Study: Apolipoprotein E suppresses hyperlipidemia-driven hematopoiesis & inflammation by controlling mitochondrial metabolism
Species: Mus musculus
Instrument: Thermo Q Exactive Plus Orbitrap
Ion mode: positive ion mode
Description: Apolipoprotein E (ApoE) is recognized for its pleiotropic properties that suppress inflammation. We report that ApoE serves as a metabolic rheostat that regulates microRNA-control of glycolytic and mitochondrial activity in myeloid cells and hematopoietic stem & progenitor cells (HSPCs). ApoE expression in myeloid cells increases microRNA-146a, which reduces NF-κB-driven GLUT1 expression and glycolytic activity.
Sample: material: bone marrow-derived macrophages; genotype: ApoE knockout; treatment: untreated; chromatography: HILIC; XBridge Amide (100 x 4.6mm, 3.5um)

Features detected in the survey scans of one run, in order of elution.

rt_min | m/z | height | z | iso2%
11.81 | 251.1853 | 4.4e4 | - | -
11.84 | 238.9515 | 3.1e5 | - | -
11.84 | 442.1463 | 2.2e5 | 1 | -
11.84 | 214.9069 | 6.5e4 | - | -
11.84 | 278.9440 | 5.5e4 | - | -
11.84 | 186.0764 | 5.4e4 | - | -
11.84 | 120.9404 | 3.8e4 | - | -
11.87 | 134.9665 | 8.4e5 | - | -
11.87 | 238.9667 | 1.3e5 | - | -
11.87 | 204.0865 | 1.2e5 | - | -
11.87 | 560.0783 | 1.1e5 | - | -
11.87 | 173.0211 | 1.1e5 | - | -
11.87 | 473.1193 | 1.1e5 | - | -
11.87 | 435.0961 | 8.9e4 | - | -
11.87 | 196.9408 | 7.4e4 | - | -
11.87 | 254.9255 | 6.8e4 | - | -
11.87 | 195.0027 | 6.5e4 | - | -
11.87 | 238.0921 | 5.7e4 | - | -
11.87 | 282.0933 | 3.7e4 | - | -
11.90 | 331.1109 | 1.0e6 | 1 | -
11.90 | 205.0819 | 6.3e5 | 1 | -
11.90 | 216.9848 | 3.5e5 | - | -
11.90 | 353.0927 | 3.3e5 | 1 | -
11.90 | 175.9930 | 2.8e5 | - | -
11.90 | 376.0904 | 2.1e5 | - | -
11.90 | 320.9543 | 1.8e5 | - | -
11.90 | 172.9224 | 1.8e5 | - | -
11.90 | 227.0638 | 1.6e5 | - | -
11.90 | 249.0459 | 1.4e5 | - | -
11.90 | 150.9404 | 1.2e5 | - | -
11.90 | 345.1057 | 9.1e4 | - | -
11.90 | 197.9749 | 9.0e4 | - | -
11.90 | 347.0847 | 7.4e4 | - | -
11.90 | 402.9572 | 7.1e4 | - | -
11.90 | 271.0276 | 6.6e4 | - | -
11.90 | 266.1597 | 6.2e4 | - | -
11.90 | 420.0548 | 5.6e4 | - | -
11.90 | 273.9612 | 4.5e4 | - | -
11.90 | 320.9695 | 4.4e4 | - | -
11.90 | 222.0736 | 3.0e4 | - | -
